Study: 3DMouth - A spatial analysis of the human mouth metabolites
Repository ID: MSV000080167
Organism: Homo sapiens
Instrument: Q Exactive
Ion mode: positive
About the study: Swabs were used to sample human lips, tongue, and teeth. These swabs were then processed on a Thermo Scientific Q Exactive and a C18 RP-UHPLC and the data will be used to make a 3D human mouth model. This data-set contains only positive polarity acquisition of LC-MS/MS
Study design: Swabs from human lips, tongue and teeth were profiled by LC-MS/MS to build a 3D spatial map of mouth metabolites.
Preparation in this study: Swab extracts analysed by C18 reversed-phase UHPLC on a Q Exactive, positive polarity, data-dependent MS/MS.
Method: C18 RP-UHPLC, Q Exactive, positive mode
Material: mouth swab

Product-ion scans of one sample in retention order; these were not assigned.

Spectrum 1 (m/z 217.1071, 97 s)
Product m/z;norm. int.
83.0497;13
101.0600;10
111.0443;38
114.0916;19
127.0753;6
129.0547;17
155.0701;100
156.0735;10
162.1486;9
173.0809;51
174.0843;6
194.9433;17
199.0974;6
217.1072;63

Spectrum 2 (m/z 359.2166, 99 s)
Product m/z;norm. int.
114.0915;10
123.0918;100
124.0953;8
149.0709;20
158.1198;5
166.0977;10
167.1202;12
175.0885;4
193.0998;4
219.1133;6
237.1271;6
271.1550;8
314.1608;29
315.1873;4

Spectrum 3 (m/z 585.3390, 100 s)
Product m/z;norm. int.
114.0916;41
115.0959;2
123.0919;13
124.0967;1
149.0731;6
158.1175;100
159.1230;6
193.0971;20
219.0763;35
220.0832;5
245.1861;7
341.1604;48
342.1631;11
585.3395;29

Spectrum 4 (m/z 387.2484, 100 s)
Product m/z;norm. int.
83.0496;2
89.0610;1
111.0456;4
114.0916;100
115.0949;7
129.0564;1
143.1068;3
155.0702;21
158.1197;10
173.0809;7
176.1303;1
202.1468;2
217.1069;4
345.1609;1

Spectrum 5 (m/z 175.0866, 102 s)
Product m/z;norm. int.
87.0455;8
106.9933;5
114.0916;32
123.0933;5
125.0027;12
128.1435;19
128.9509;27
133.0760;6
135.9454;12
146.9613;20
149.0710;12
153.9560;10
160.0632;6
175.0865;100

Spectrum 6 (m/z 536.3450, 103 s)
Product m/z;norm. int.
78.9667;1
81.0978;1
114.0916;40
158.1175;100
159.1212;9
175.0515;2
219.0762;94
220.0797;10
245.1898;9
292.1651;33
293.1723;6
324.2395;2
463.2601;2
536.3442;38

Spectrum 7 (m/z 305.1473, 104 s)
Product m/z;norm. int.
100.0773;11
112.0768;5
114.0916;66
145.0740;17
155.0720;11
158.1174;100
174.1125;24
189.0654;4
193.0985;7
202.1435;68
203.1481;8
219.0761;47
253.8842;6
289.2168;24

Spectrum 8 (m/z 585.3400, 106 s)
Product m/z;norm. int.
114.0917;40
123.0919;12
149.0727;5
158.1176;100
159.1212;10
193.0973;20
219.0764;29
220.0828;3
245.1859;6
305.1470;43
341.1227;2
341.1605;44
342.1643;9
585.3383;34

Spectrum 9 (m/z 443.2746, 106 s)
Product m/z;norm. int.
114.0916;44
115.0962;2
130.1608;7
155.0724;3
158.1176;100
159.1232;7
199.0963;40
199.1351;2
200.1024;5
245.1894;4
289.2156;3
358.8028;1
443.2741;38

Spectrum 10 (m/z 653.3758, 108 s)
Product m/z;norm. int.
111.0442;2
114.0916;41
115.0951;3
155.0702;9
158.1176;100
159.1210;10
173.0811;5
175.0865;29
176.0898;3
193.0972;8
219.1129;2
303.1344;2
409.1965;5
653.3751;29

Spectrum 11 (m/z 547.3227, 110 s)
Product m/z;norm. int.
87.0446;13
111.0442;2
114.0915;41
115.0950;3
155.0701;28
156.0742;3
158.1175;100
159.1210;9
259.1158;3
303.1434;16
304.1470;2
547.3224;26

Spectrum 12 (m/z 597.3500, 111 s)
Product m/z;norm. int.
114.0916;38
158.1175;100
159.1212;10
175.0506;5
193.0639;3
193.0998;3
219.0762;32
220.0797;5
237.0870;22
245.1856;8
277.1184;8
353.1705;13
354.1796;3
597.3491;38

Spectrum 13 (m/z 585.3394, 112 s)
Product m/z;norm. int.
114.0916;38
123.0918;9
149.0710;8
158.1175;100
159.1209;10
193.0971;23
194.1003;3
219.0763;29
220.0795;4
245.1860;6
305.1465;6
341.1606;41
342.1638;10
585.3392;29

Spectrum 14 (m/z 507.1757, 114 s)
Product m/z;norm. int.
114.0916;5
119.0030;2
145.0191;3
158.1176;4
163.0277;24
181.0381;6
273.0643;100
274.0719;13
274.0937;3
275.0692;2
291.0439;2
291.0748;38
292.0787;5
507.1752;2

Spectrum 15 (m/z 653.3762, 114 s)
Product m/z;norm. int.
111.0445;2
114.0916;39
115.0950;2
155.0702;9
158.1176;100
159.1211;9
173.0809;5
175.0865;30
176.0900;3
193.0972;5
219.1123;3
303.1336;2
409.1961;5
653.3754;34

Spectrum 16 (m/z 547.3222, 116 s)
Product m/z;norm. int.
87.0445;12
111.0445;1
114.0916;43
115.0946;2
123.0914;2
127.0754;1
155.0702;30
156.0740;3
158.1175;100
159.1209;9
259.1173;1
303.1437;18
304.1486;1
547.3226;28

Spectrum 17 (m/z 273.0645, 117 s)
Product m/z;norm. int.
87.0446;13
114.0915;36
119.0018;20
126.0915;14
137.0123;10
145.0170;8
155.0701;9
158.1176;26
163.0276;100
170.1539;11
181.0381;28
214.0585;10
257.0642;8
273.0642;83

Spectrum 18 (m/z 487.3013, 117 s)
Product m/z;norm. int.
83.0498;2
83.0861;5
111.0444;1
111.0805;1
114.0916;43
115.0951;4
155.0702;13
156.0738;1
158.1175;100
159.1210;11
173.0804;3
243.1226;14
244.1261;2
487.3011;25

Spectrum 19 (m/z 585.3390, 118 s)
Product m/z;norm. int.
102.0915;4
114.0916;38
115.0947;3
123.0919;9
149.0709;9
158.1175;100
159.1211;9
193.0971;20
219.0762;30
220.0792;3
245.1860;7
341.1605;41
342.1632;10
585.3380;28

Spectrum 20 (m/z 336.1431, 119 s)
Product m/z;norm. int.
114.0917;14
123.0931;1
145.0752;2
149.0722;1
158.1198;11
159.1222;1
188.0821;3
193.1002;4
214.0586;12
215.0630;1
219.0786;1
289.2151;1
319.1161;4
336.1429;100

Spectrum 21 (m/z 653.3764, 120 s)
Product m/z;norm. int.
111.0454;1
114.0916;43
149.0725;2
155.0723;12
158.1175;100
159.1209;10
173.0830;4
175.0865;25
176.0916;3
193.1001;6
222.1599;7
303.1373;2
409.2046;5
653.3755;36

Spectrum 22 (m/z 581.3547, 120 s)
Product m/z;norm. int.
83.0861;2
114.0916;38
158.1176;100
159.1209;9
175.0504;5
193.0608;10
193.0973;7
219.0764;8
237.0869;69
238.0900;11
245.1859;11
319.1652;6
337.1765;5
581.3544;38

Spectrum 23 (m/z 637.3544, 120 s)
Product m/z;norm. int.
84.0811;1
114.0916;37
115.0950;2
155.0701;4
158.1176;100
159.1211;9
173.0812;2
637.3538;21

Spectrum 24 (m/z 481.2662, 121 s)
Product m/z;norm. int.
114.0916;46
115.0950;3
149.0709;2
158.1176;100
159.1210;10
175.0504;2
193.0972;22
194.1004;3
219.0765;1
237.0869;80
238.0901;11
245.1860;10
246.1887;1
481.2655;35

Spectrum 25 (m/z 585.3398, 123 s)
Product m/z;norm. int.
114.0916;35
115.0961;2
123.0917;10
149.0730;6
158.1176;100
159.1212;10
193.0999;18
219.0764;31
220.0829;4
245.1866;7
321.1441;5
341.1606;47
342.1637;8
585.3397;30

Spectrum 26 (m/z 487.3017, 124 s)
Product m/z;norm. int.
83.0496;1
83.0860;4
111.0443;2
111.0807;2
114.0916;40
115.0949;3
155.0702;14
158.1176;100
159.1211;10
173.0810;3
199.0961;2
243.1225;14
244.1258;3
487.3014;29

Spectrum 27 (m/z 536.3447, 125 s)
Product m/z;norm. int.
114.0915;37
115.0949;2
158.1175;100
159.1209;9
175.0500;2
219.0762;90
220.0796;11
245.1856;7
246.1898;2
292.1652;37
293.1685;7
463.2545;3
536.3441;34

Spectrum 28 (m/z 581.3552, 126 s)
Product m/z;norm. int.
114.0916;43
115.0949;3
158.1176;100
159.1212;10
175.0502;6
193.0607;9
193.0967;7
219.0762;6
237.0869;70
238.0898;9
245.1858;10
319.1644;7
337.1741;4
581.3546;36

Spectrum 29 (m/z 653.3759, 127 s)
Product m/z;norm. int.
111.0442;2
114.0916;40
115.0950;2
155.0703;7
158.1176;100
159.1210;9
173.0813;3
175.0866;29
176.0903;3
193.0971;5
219.1128;2
303.1336;3
409.1967;5
653.3751;27

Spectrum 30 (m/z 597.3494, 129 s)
Product m/z;norm. int.
114.0916;39
158.1176;100
159.1211;8
175.0499;3
193.0606;5
193.0966;4
219.0763;27
220.0801;3
237.0867;20
245.1861;8
277.1179;8
353.1703;20
354.1742;5
597.3494;29

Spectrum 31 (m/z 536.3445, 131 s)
Product m/z;norm. int.
114.0916;34
115.0962;2
158.1176;100
159.1210;10
175.0519;2
219.0763;86
220.0796;11
245.1855;8
292.1362;2
292.1654;38
293.1682;7
319.1199;1
463.2582;2
536.3442;39

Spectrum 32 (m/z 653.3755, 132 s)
Product m/z;norm. int.
111.0443;2
114.0916;41
115.0949;3
155.0702;7
158.1175;100
159.1210;9
173.0810;5
175.0865;31
176.0900;3
193.0970;6
219.1124;2
303.1341;3
409.1965;6
653.3749;31

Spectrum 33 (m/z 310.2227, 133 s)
Product m/z;norm. int.
75.1011;4
87.0455;3
100.0772;7
103.0760;3
114.0929;11
158.1179;6
219.1124;4
237.1233;26
238.1266;6
248.1394;9
265.1266;4
265.1395;5
265.1657;100
266.1688;16

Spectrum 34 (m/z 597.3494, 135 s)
Product m/z;norm. int.
114.0916;40
115.0950;3
158.1176;100
159.1210;10
193.0610;5
193.0971;5
219.0763;29
220.0797;4
237.0869;22
245.1859;10
277.1180;8
353.1705;24
354.1729;5
597.3495;32

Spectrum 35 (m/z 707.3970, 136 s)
Product m/z;norm. int.
83.0497;2
101.0601;2
111.0443;8
114.0916;42
115.0949;3
129.0549;3
155.0703;18
158.1176;100
159.1211;9
173.0809;11
185.0807;3
217.1071;3
229.1072;5
707.3959;26

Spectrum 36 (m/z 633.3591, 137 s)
Product m/z;norm. int.
83.0496;1
111.0444;4
114.0916;38
115.0951;3
155.0702;28
156.0736;3
158.1176;100
159.1211;10
173.0808;10
217.1074;4
345.1545;2
389.1808;11
390.1835;2
633.3590;36

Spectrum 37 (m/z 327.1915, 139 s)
Product m/z;norm. int.
103.0758;9
114.0916;46
123.0918;23
149.0709;20
149.1092;14
158.1175;31
175.0865;33
192.0768;9
193.0972;100
194.1005;12
210.0870;11
211.1077;79
251.1397;30
327.1960;9

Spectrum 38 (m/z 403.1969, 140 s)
Product m/z;norm. int.
89.0602;13
103.0757;4
106.0656;4
107.0706;10
123.0919;100
124.0955;9
149.0710;91
150.0746;8
167.0815;9
193.0973;12
219.0763;11
255.1339;11
297.1344;10
403.1959;7

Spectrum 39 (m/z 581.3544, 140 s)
Product m/z;norm. int.
114.0916;35
158.1175;100
159.1210;9
175.0502;4
193.0606;13
193.0970;7
219.0766;5
237.0868;60
238.0901;8
245.1855;9
301.0586;6
319.1648;9
337.1752;8
581.3545;33

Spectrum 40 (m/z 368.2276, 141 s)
Product m/z;norm. int.
111.0443;11
114.0916;39
123.0918;14
149.0730;6
151.0867;16
155.0702;22
158.1175;30
173.0808;21
217.1070;100
218.1103;15
239.0888;16
261.1334;8
323.1756;7
348.1304;7

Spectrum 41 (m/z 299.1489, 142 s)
Product m/z;norm. int.
106.0654;8
108.0685;6
114.0916;12
123.0918;100
124.0760;3
124.0953;9
149.0709;4
151.0865;29
158.1175;7
159.0328;3
163.0278;4
203.0226;4
229.0380;4
273.0644;4

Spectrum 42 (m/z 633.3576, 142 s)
Product m/z;norm. int.
83.0495;1
111.0444;4
114.0916;40
115.0949;2
155.0702;28
156.0737;2
158.1175;100
159.1208;10
173.0809;11
211.1073;2
217.1068;4
389.1806;12
390.1824;3
633.3587;35

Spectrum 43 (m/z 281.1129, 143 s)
Product m/z;norm. int.
83.0861;17
89.0602;28
107.0706;32
114.0916;9
147.0552;7
149.0709;8
158.1175;17
175.0501;26
193.0971;43
194.1005;6
219.0763;100
220.0796;15
237.0868;65
238.0901;10

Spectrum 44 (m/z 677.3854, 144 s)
Product m/z;norm. int.
83.0497;2
111.0443;4
114.0916;40
115.0949;2
155.0702;33
156.0736;3
158.1175;100
159.1209;9
173.0808;7
217.1069;5
389.1801;2
433.2063;8
434.2098;2
677.3848;26

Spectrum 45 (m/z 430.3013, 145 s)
Product m/z;norm. int.
89.0602;73
103.0757;100
104.0790;6
133.0860;72
134.0893;5
147.1015;49
148.1050;4
177.1122;22
193.0970;10
207.1134;6
283.1759;5
385.2428;40
386.2462;9
430.3009;34

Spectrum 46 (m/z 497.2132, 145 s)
Product m/z;norm. int.
89.0602;6
101.0601;3
107.0706;5
111.0443;16
129.0547;6
155.0702;27
173.0808;40
174.0843;4
193.0970;5
199.0964;6
217.1069;100
218.1103;13
219.0762;10
237.0868;12

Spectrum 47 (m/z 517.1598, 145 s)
Product m/z;norm. int.
84.9598;1
159.0331;1
163.0276;2
185.0122;1
203.0225;1
229.0383;2
247.0484;2
255.0539;1
273.0642;3
301.0592;100
302.0626;15
303.0634;2
319.0698;33
320.0734;5

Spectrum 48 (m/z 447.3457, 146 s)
Product m/z;norm. int.
89.0610;7
103.0768;6
114.0916;19
123.0917;17
149.0709;26
155.0710;11
158.1178;18
167.1202;11
175.0886;4
193.1001;21
229.0396;5
301.0591;100
302.0681;6
319.0695;37

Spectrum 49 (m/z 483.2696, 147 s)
Product m/z;norm. int.
83.0861;20
84.0893;1
101.0964;1
121.0761;2
123.0917;2
149.0709;13
150.0744;1
167.0814;100
168.0850;10
179.0815;1
193.0969;3
249.1595;13
250.1628;2
267.1696;1

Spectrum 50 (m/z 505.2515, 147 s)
Product m/z;norm. int.
114.0916;6
123.0918;2
145.0735;4
155.0701;4
158.1175;14
173.0806;1
239.0888;100
240.0921;12
261.1327;2
288.1677;2
289.1517;24
290.1550;4
291.0300;2
309.0407;5

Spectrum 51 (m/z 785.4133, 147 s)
Product m/z;norm. int.
89.0602;2
111.0443;4
114.0916;43
115.0948;3
155.0701;18
156.0739;2
158.1175;100
159.1209;8
173.0810;7
201.0656;2
217.1067;4
219.0762;12
261.1330;4
785.4174;22

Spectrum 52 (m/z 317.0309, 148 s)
Product m/z;norm. int.
111.0444;21
114.0915;17
123.0918;100
149.0709;46
155.0702;41
158.1175;22
173.0808;30
178.9998;27
217.1069;27
245.0472;28
271.1551;17
273.0418;100
274.0446;18
317.0314;82

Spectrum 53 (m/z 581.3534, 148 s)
Product m/z;norm. int.
114.0916;36
158.1175;100
159.1210;10
175.0500;4
193.0607;11
193.0970;9
219.0761;6
237.0868;60
238.0900;8
245.1856;10
319.1646;11
320.1678;3
337.1757;10
581.3542;32

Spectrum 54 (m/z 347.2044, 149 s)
Product m/z;norm. int.
83.0498;1
88.0762;1
100.0760;1
111.0443;2
114.0916;8
129.0548;1
149.0710;1
155.0702;4
158.1175;6
173.0810;3
174.1123;1
213.1096;2
261.1340;1
347.2037;100

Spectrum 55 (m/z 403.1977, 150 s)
Product m/z;norm. int.
89.0602;21
103.0757;18
107.0705;10
114.0916;6
123.0918;80
124.0953;7
133.0860;11
147.1015;7
149.0709;100
150.0746;9
167.0813;7
193.0971;30
255.1336;14
297.1342;9

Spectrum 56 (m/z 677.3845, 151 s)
Product m/z;norm. int.
111.0443;4
114.0916;41
115.0950;2
155.0702;26
156.0736;2
158.1176;100
159.1211;8
173.0808;12
217.1070;4
261.1332;2
345.1546;2
389.1810;1
433.2069;5
677.3849;26

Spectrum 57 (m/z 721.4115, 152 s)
Product m/z;norm. int.
83.0497;2
111.0443;5
114.0916;39
115.0950;3
155.0703;30
156.0737;3
158.1176;100
159.1210;9
173.0808;8
217.1070;5
261.1331;2
389.1804;2
477.2327;4
721.4113;25

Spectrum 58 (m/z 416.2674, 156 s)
Product m/z;norm. int.
103.0757;100
109.0318;7
114.0917;34
123.0918;13
135.0473;28
147.0473;19
147.1016;54
149.0709;17
155.0701;9
158.1175;25
167.1204;10
179.0736;9
193.1002;10
353.1987;12

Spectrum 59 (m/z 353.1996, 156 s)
Product m/z;norm. int.
89.0602;9
95.0163;7
99.0444;6
103.0757;100
109.0319;10
111.0456;6
114.0916;25
135.0490;9
147.0491;8
147.1016;18
149.0711;5
155.0701;11
158.1175;25
173.0812;5

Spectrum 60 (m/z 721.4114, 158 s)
Product m/z;norm. int.
83.0496;1
111.0443;5
114.0916;40
115.0949;3
155.0702;28
156.0737;2
158.1175;100
159.1209;9
173.0808;8
217.1068;5
261.1326;2
389.1803;2
477.2324;4
721.4109;28
